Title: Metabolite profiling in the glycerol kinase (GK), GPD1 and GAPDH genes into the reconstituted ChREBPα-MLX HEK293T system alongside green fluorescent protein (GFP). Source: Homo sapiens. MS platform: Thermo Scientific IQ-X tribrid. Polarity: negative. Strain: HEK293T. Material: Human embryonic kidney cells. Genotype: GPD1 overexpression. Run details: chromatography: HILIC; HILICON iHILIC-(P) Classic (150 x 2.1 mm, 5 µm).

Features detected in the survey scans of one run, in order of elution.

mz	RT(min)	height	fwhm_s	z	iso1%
420.198	3.94	5.2e4	12	1	20
257.066	3.94	2.5e4	11	-	-
157.123	3.94	1.6e4	83	-	-
188.061	3.94	1.5e4	14	-	-
155.010	3.96	1.2e5	9	1	5
229.083	3.96	1.2e5	9	1	11
111.020	3.96	9.9e4	9	-	-
206.082	3.96	5.9e4	9	1	12
189.057	3.96	5.0e4	14	1	8
255.233	3.96	3.8e4	88	-	-
282.134	3.96	3.2e4	9	1	15
318.130	3.96	2.0e4	9	-	-
239.140	3.96	1.7e4	20	-	-
159.066	3.96	1.4e4	30	-	-
185.056	3.96	1.4e4	9	-	-
175.061	3.99	1.2e5	15	1	7
266.103	3.99	5.4e4	9	1	16
132.996	3.99	1.9e4	11	-	-
133.050	3.99	1.5e4	11	-	-
151.007	3.99	1.4e4	11	-	-
172.098	4.02	6.2e4	11	1	9
116.017	4.02	3.3e4	12	-	-
270.812	4.02	3.1e4	85	-	-
117.036	4.02	2.1e4	15	-	-
160.007	4.02	1.8e4	11	-	-
343.096	4.02	1.6e4	9	1	22
146.028	4.02	1.6e4	12	-	-
306.076	4.02	1.3e4	11	-	-
292.140	4.04	1.7e5	11	1	13
185.082	4.04	5.4e4	9	1	10
116.959	4.04	4.1e4	20	-	-
145.014	4.04	3.1e4	11	-	-
194.013	4.04	2.6e4	8	1	19
309.112	4.04	2.6e4	20	1	12
172.958	4.04	1.5e4	17	-	-
116.928	4.04	1.3e4	32	-	-
215.103	4.04	1.2e4	29	-	-
418.138	4.07	1.4e4	6	-	-
274.075	4.07	1.3e4	9	-	-
275.047	4.09	4.8e4	8	-	-
259.073	4.09	3.4e4	8	-	-
174.077	4.09	2.2e4	8	-	-
172.991	4.09	2.0e4	8	-	-
369.061	4.09	1.6e4	6	-	-
112.986	4.12	2.0e5	6	-	-
564.222	4.12	2.9e4	10	-	-
170.997	4.12	2.5e4	29	-	-
147.066	4.12	2.3e4	17	-	-
96.977	4.12	2.3e4	18	-	-
283.264	4.12	2.1e4	97	-	-
79.957	4.12	2.1e4	11	-	-
467.181	4.12	1.5e4	10	-	-
513.145	4.14	1.7e5	13	1	18
497.172	4.14	1.0e5	15	-	-
481.160	4.14	6.9e4	9	1	16
243.062	4.14	2.1e4	12	-	-
372.105	4.19	3.6e4	10	-	-
251.078	4.19	2.9e4	12	-	-
149.994	4.19	2.1e4	79	-	-
295.033	4.22	2.1e5	9	1	9
279.060	4.22	1.1e5	10	1	14
96.970	4.22	9.3e4	13	-	-
404.090	4.22	9.2e4	13	1	20
227.960	4.22	8.5e4	13	-	-
114.056	4.22	8.2e4	68	-	-
84.045	4.22	7.5e4	6	-	-
89.022	4.22	7.4e4	12	-	-
388.116	4.22	5.4e4	13	1	16
74.025	4.22	5.4e4	10	-	-
95.980	4.22	5.3e4	21	-	-
150.017	4.22	5.1e4	36	-	-
339.123	4.22	4.9e4	12	1	10
85.004	4.22	4.9e4	10	-	-
128.419	4.22	4.3e4	6	-	-
127.652	4.22	3.9e4	7	-	-
448.179	4.22	3.8e4	46	-	-
85.029	4.22	3.4e4	7	-	-
530.238	4.22	3.4e4	18	1	28
80.965	4.22	3.1e4	12	-	-
96.977	4.22	3.1e4	16	-	-
483.176	4.22	3.0e4	7	-	-
96.009	4.22	2.9e4	53	-	-
78.959	4.22	2.8e4	6	-	-
498.175	4.22	2.8e4	13	-	-
355.127	4.22	2.8e4	10	-	-
343.096	4.22	2.5e4	7	-	-
140.072	4.22	2.2e4	56	-	-
317.044	4.22	1.9e4	7	-	-
110.025	4.22	1.9e4	9	-	-
101.061	4.22	1.7e4	36	-	-
86.025	4.22	1.6e4	7	-	-
568.229	4.22	1.5e4	15	-	-
195.113	4.22	1.5e4	7	-	-
91.022	4.22	1.4e4	7	-	-
295.807	4.22	1.3e4	78	-	-
136.007	4.22	1.3e4	9	-	-
226.083	4.24	1.7e5	7	1	9
265.148	4.24	1.3e5	15	1	15
98.025	4.24	1.2e5	7	-	-
464.182	4.24	8.2e4	9	1	22
